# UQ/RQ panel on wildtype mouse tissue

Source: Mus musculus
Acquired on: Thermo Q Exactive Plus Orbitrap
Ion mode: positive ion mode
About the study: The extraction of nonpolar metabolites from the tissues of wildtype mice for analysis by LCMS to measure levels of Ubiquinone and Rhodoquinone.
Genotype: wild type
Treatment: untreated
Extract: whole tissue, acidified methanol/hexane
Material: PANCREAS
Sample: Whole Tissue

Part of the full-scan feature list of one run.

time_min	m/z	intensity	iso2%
9.80	864.988	2.5e4	-
9.80	825.457	2.5e4	-
9.80	962.423	5.1e4	-
9.80	933.431	3.6e4	-
9.80	675.499	3.5e4	-
9.80	910.430	2.6e4	-
9.80	851.480	2.2e4	-
9.80	705.576	2.1e4	-
9.80	846.963	1.9e4	-
9.80	764.979	1.6e4	-
9.80	889.597	4.9e4	-
9.80	996.518	3.4e4	-
9.80	813.685	3.4e4	-
9.80	698.507	3.2e4	-
9.80	986.456	2.6e4	-
9.80	633.581	1.9e4	-
9.80	960.414	4.6e4	-
9.80	653.540	4.3e4	-
9.80	779.592	2.9e4	-
9.80	906.650	2.8e4	-
9.80	775.543	2.5e4	-
9.81	858.422	5.1e4	-
9.81	792.668	4.9e4	-
9.81	899.487	4.3e4	-
9.81	802.026	2.7e4	-
9.81	797.591	4.1e4	-
9.81	879.500	3.9e4	-
9.81	993.458	3.0e4	-
9.81	938.462	1.9e4	-
9.81	840.997	1.8e4	-
9.81	994.512	4.0e4	-
9.81	829.528	2.9e4	-
9.81	826.677	2.7e4	-
9.81	863.451	2.4e4	-
9.81	818.575	5.2e4	-
9.81	822.425	4.1e4	-
9.81	824.466	2.1e4	-
9.81	832.447	1.6e4	-
9.82	909.555	5.1e4	-
9.82	630.535	2.9e4	-
9.82	805.008	2.0e4	-
9.82	892.647	4.7e4	-
9.82	830.411	2.8e4	-
9.82	815.406	2.3e4	-
9.82	948.549	2.1e4	-
9.82	811.569	3.4e4	-
9.82	811.698	2.1e4	-
9.82	656.571	2.0e4	-
9.82	802.643	1.7e4	-
9.82	814.405	2.5e4	-
9.82	998.336	2.0e4	-
9.83	834.612	3.1e4	-
9.83	813.410	1.9e4	-
9.83	863.976	1.7e4	-
9.83	838.424	5.0e4	-
9.83	877.439	4.8e4	-
9.83	940.477	4.0e4	-
9.83	860.409	2.0e4	-
9.83	884.512	3.8e4	-
9.83	803.519	1.8e4	-
9.83	909.414	3.5e4	-
9.83	607.510	3.0e4	-
9.83	701.521	2.1e4	-
9.84	842.436	3.7e4	-
9.84	866.451	3.4e4	-
9.84	962.428	3.3e4	-
9.84	820.583	1.7e4	-
9.84	795.570	4.0e4	-
9.84	927.466	2.9e4	-
9.84	729.426	1.9e4	-
9.84	829.539	1.8e4	-
9.84	775.401	1.6e4	-
9.84	886.570	3.8e4	-
9.84	919.502	1.9e4	-
9.85	858.559	3.7e4	-
9.85	982.309	2.1e4	-
9.85	910.551	3.8e4	-
9.85	805.000	2.4e4	-
9.85	977.454	2.2e4	-
9.85	864.605	2.0e4	-
9.85	800.659	1.9e4	-
9.85	630.625	1.9e4	-
9.85	798.537	1.9e4	-
9.85	708.520	1.8e4	-
9.85	879.512	3.7e4	-
9.85	966.388	3.2e4	-
9.85	969.367	2.9e4	-
9.85	937.451	2.5e4	-
9.85	842.566	1.7e4	-
9.85	812.403	4.2e4	-
9.85	850.475	4.2e4	-
9.85	840.435	3.7e4	-
9.85	899.486	3.4e4	-
9.85	930.420	2.4e4	-
9.85	803.506	1.8e4	-
9.85	973.431	1.7e4	-
9.86	939.481	4.9e4	-
9.86	830.409	4.7e4	-
9.86	870.455	4.2e4	-
9.86	892.629	4.1e4	-
9.86	946.572	3.4e4	-
9.86	824.455	2.3e4	-
9.86	919.494	2.0e4	-
9.86	960.422	1.8e4	-
9.86	883.533	5.1e4	-
9.86	801.519	2.4e4	-
9.86	912.441	2.1e4	-
9.86	938.458	1.7e4	-
9.86	827.684	1.6e4	-
9.86	852.483	3.0e4	-
9.86	821.444	2.4e4	-
9.86	843.456	2.4e4	-
9.86	822.596	1.7e4	-
9.86	630.537	2.9e4	-
9.86	814.020	2.7e4	-
9.87	850.490	3.0e4	-
9.87	908.427	3.2e4	-
9.87	865.455	2.8e4	-
9.87	832.434	2.6e4	-
9.87	947.569	2.3e4	-
9.87	927.464	2.1e4	-
9.87	791.988	1.6e4	-
9.87	817.649	5.2e4	-
9.87	802.471	3.2e4	-
9.87	851.483	2.1e4	-
9.87	830.421	4.1e4	-
9.87	902.572	2.6e4	-
9.87	777.554	2.3e4	-
9.87	977.443	1.9e4	-
9.88	892.649	3.8e4	-
9.88	924.496	3.0e4	-
9.88	831.432	2.2e4	-
9.88	813.032	1.8e4	-
9.88	790.240	1.6e4	-
9.88	847.464	3.6e4	-
9.88	824.464	2.2e4	-
9.88	802.030	2.1e4	-
9.88	779.573	1.9e4	-
9.88	846.617	1.7e4	-
9.89	926.451	2.1e4	-
9.89	793.008	2.2e4	-
9.89	933.418	2.1e4	-
9.89	871.480	2.0e4	-
9.89	630.549	1.8e4	-
9.89	780.000	1.8e4	-
9.89	928.584	1.7e4	-
9.89	851.465	2.1e4	-
9.89	799.539	1.8e4	-
9.89	902.600	3.0e4	-
9.89	973.435	2.2e4	-
9.89	842.451	1.9e4	-
9.90	911.422	1.9e4	-
9.90	946.556	1.8e4	-
9.90	964.447	1.8e4	-
9.90	805.000	1.7e4	-
9.90	865.441	2.9e4	-
9.90	843.668	1.8e4	-
9.90	884.517	4.2e4	-
9.90	910.576	4.0e4	-
9.90	868.489	1.9e4	-
9.91	630.538	2.5e4	-
9.91	813.037	1.7e4	-
9.91	886.569	4.1e4	-
9.91	829.551	2.3e4	-
9.91	960.435	1.8e4	-
9.91	823.450	1.7e4	-
9.91	853.498	1.6e4	-
9.92	969.384	2.8e4	-
9.92	937.458	1.8e4	-
9.92	852.504	1.6e4	-
9.92	851.481	1.8e4	-
9.92	968.385	1.8e4	-
9.92	962.436	2.2e4	-
9.92	931.442	1.9e4	-
9.92	708.514	1.9e4	-
9.93	867.507	2.8e4	-
9.93	865.458	2.3e4	-
9.93	945.556	1.8e4	-
9.93	964.440	1.7e4	-
9.93	779.575	1.6e4	-
9.93	908.453	3.5e4	-
9.93	932.437	2.4e4	-
9.93	871.479	2.0e4	-
9.93	830.419	3.9e4	-
9.93	912.441	2.3e4	-
9.93	844.612	2.2e4	-
9.93	900.511	1.8e4	-
9.93	892.472	3.2e4	-
9.93	960.422	2.0e4	-
9.93	926.503	1.9e4	-
9.93	814.027	1.9e4	-
9.93	802.029	1.6e4	-
9.94	884.527	4.0e4	-
9.94	835.554	2.4e4	-
9.94	895.506	2.2e4	-
9.94	983.365	1.6e4	-
9.94	892.489	3.0e4	-
9.94	928.583	1.8e4	-
9.94	963.437	1.8e4	-
9.94	993.467	2.8e4	-
9.94	968.486	2.0e4	-
9.94	801.520	1.9e4	-
9.94	969.393	1.8e4	-
9.94	937.450	1.7e4	-
9.95	994.514	3.2e4	-
9.95	866.481	3.1e4	-
9.95	731.607	2.4e4	-
9.95	960.435	2.0e4	-
9.95	997.512	1.7e4	-
9.95	802.461	3.4e4	-
9.95	829.538	2.3e4	-
9.95	986.459	2.1e4	-
9.95	830.412	3.4e4	-
9.95	797.588	3.0e4	-
9.95	886.571	4.3e4	-
9.95	844.452	4.1e4	-
9.95	773.530	2.5e4	-
9.95	831.431	2.3e4	-
9.95	736.541	2.2e4	-
9.95	814.020	1.8e4	-
9.95	790.240	1.7e4	-
9.96	803.478	2.5e4	-
9.96	801.531	2.5e4	-
9.96	783.274	2.3e4	-
9.96	916.463	1.9e4	-
9.96	782.186	1.8e4	-
9.96	820.574	1.7e4	-
9.96	857.425	2.8e4	-
9.96	783.871	2.0e4	-
9.96	894.474	1.9e4	-
9.97	867.512	2.7e4	-
9.97	886.544	3.8e4	-
9.97	830.423	3.0e4	-
9.97	815.672	3.1e4	-
9.97	879.514	1.8e4	-
9.97	907.442	3.3e4	-
9.97	708.522	1.7e4	-
9.98	698.514	3.6e4	-
9.98	782.810	2.6e4	-
9.98	802.481	2.5e4	-
9.98	630.550	2.4e4	-
9.98	903.570	2.3e4	-
9.98	833.577	4.8e4	-
9.98	863.572	3.2e4	-
9.98	877.586	2.9e4	-
9.98	862.547	3.5e4	-
9.98	802.040	1.8e4	-
9.99	871.480	1.8e4	-
9.99	864.456	2.7e4	-
9.99	705.579	2.2e4	-
9.99	916.454	1.6e4	-
9.99	819.590	3.1e4	-
9.99	779.571	2.4e4	-
10.00	803.526	1.8e4	-
10.00	896.484	2.0e4	-
10.00	801.528	1.8e4	-
10.00	846.473	1.7e4	-
10.00	842.567	1.7e4	-
10.01	965.513	1.7e4	-
10.01	966.538	3.7e4	-
10.01	854.427	2.3e4	-
10.01	802.542	4.9e4	-
10.01	964.524	3.1e4	-
10.01	864.480	2.9e4	-
10.01	866.432	2.9e4	-
10.01	805.051	3.4e4	-
10.01	815.536	2.4e4	-
10.01	816.534	2.1e4	-
10.01	870.466	2.1e4	-
10.02	879.612	3.4e4	-
10.02	808.077	1.8e4	-
10.02	868.588	2.2e4	-
10.02	853.473	1.8e4	-
10.02	850.554	1.6e4	-
10.02	932.534	5.3e4	-
10.02	778.559	4.7e4	-
10.02	876.463	3.6e4	-
10.02	970.473	2.6e4	-
10.02	945.470	2.4e4	-
10.02	893.475	2.4e4	-
10.02	928.461	2.2e4	-
10.03	857.520	4.5e4	-
10.03	944.451	3.8e4	-
10.03	929.508	3.6e4	-
10.03	930.504	3.5e4	-
10.03	856.504	3.2e4	-
10.03	898.565	3.0e4	-
10.03	854.591	2.8e4	-
10.03	731.600	2.0e4	-
10.03	914.461	1.8e4	-
10.03	912.442	1.8e4	-
10.03	921.479	1.7e4	-
10.03	988.453	1.6e4	-
10.03	999.509	1.6e4	-
10.03	896.543	3.0e4	-
10.03	950.466	2.5e4	-
10.03	892.478	2.8e4	-
10.03	950.487	2.4e4	-
10.03	934.587	2.3e4	-
10.04	874.545	4.6e4	-
10.04	964.525	2.5e4	-
10.04	899.542	1.6e4	-
10.04	884.528	4.4e4	-
10.04	966.538	2.8e4	-
10.04	864.480	3.0e4	-
10.04	619.307	1.8e4	-
10.05	815.539	2.3e4	-
10.05	607.510	2.2e4	-
10.05	863.557	3.0e4	-
10.05	900.545	2.1e4	-
10.05	919.484	1.8e4	-
10.05	891.641	4.9e4	-
10.05	839.561	3.0e4	-
10.06	852.567	2.2e4	-
10.06	962.550	1.9e4	-
10.06	783.339	1.7e4	-
10.06	798.536	3.6e4	-
10.06	892.661	2.7e4	-
10.06	792.665	2.3e4	-
10.06	844.517	4.9e4	-
10.06	884.523	4.1e4	-
10.06	897.481	3.4e4	-
10.06	824.455	4.2e4	-
10.06	875.508	3.4e4	-
10.06	890.475	3.2e4	-
10.06	801.554	1.8e4	-
10.07	850.471	3.6e4	-
10.07	800.568	2.9e4	-
10.07	760.472	2.2e4	-
10.07	842.656	4.4e4	-
10.07	779.463	4.0e4	-
10.07	864.453	2.4e4	-
10.07	825.469	2.3e4	-
10.07	851.488	1.7e4	-
10.07	942.497	2.5e4	-
10.08	692.522	4.0e4	-
10.08	875.490	3.3e4	-
10.08	898.502	1.8e4	-
10.08	854.570	1.8e4	-
10.08	862.549	3.6e4	-
10.08	844.471	2.5e4	-
10.08	843.658	1.8e4	-
10.09	840.438	2.6e4	-
10.09	708.517	1.7e4	-
10.09	865.454	1.6e4	-
10.09	850.487	2.5e4	-
10.09	890.468	3.6e4	-
10.09	773.515	2.3e4	-
10.09	854.425	2.0e4	-
10.09	818.446	1.6e4	-
10.10	818.441	1.6e4	-
10.10	892.650	2.9e4	-
10.10	782.810	2.6e4	-
10.10	834.507	2.2e4	-
10.10	798.548	2.0e4	-
10.10	737.536	1.8e4	-
10.10	873.478	2.0e4	-
10.10	943.480	2.0e4	-
10.10	914.453	1.7e4	-
10.11	866.518	3.6e4	-
10.11	829.541	3.6e4	-
10.11	852.551	1.9e4	-
10.11	773.531	1.9e4	-
10.11	731.610	2.7e4	-
10.11	899.504	1.6e4	-
10.11	863.569	2.4e4	-
10.11	872.449	4.5e4	-
10.12	829.552	3.0e4	-
10.12	864.451	2.3e4	-
10.12	875.472	3.2e4	-
10.12	834.605	2.1e4	-
10.12	939.473	2.1e4	-
10.12	844.610	2.0e4	-
10.12	983.369	1.8e4	-
10.12	981.373	1.6e4	-
10.13	847.475	1.7e4	-
10.13	856.437	1.8e4	-
10.13	942.482	2.8e4	-
10.13	866.507	2.8e4	-
10.13	787.613	1.6e4	-
10.13	721.568	1.6e4	-
10.14	802.452	3.2e4	-
10.14	846.471	1.9e4	-
10.14	778.572	4.0e4	-
10.14	848.451	3.2e4	-
10.14	940.511	2.8e4	-
10.14	854.414	1.6e4	-
10.14	867.516	2.9e4	-
10.15	835.545	2.3e4	-
10.15	779.580	1.7e4	-
10.15	802.477	2.8e4	-
10.15	816.532	1.8e4	-
10.15	899.496	1.7e4	-
10.15	875.479	3.1e4	-
10.15	926.516	1.9e4	-
10.16	872.476	3.1e4	-
10.16	801.530	1.9e4	-
10.16	817.651	5.2e4	-
10.16	866.517	3.1e4	-
10.16	989.469	2.4e4	-
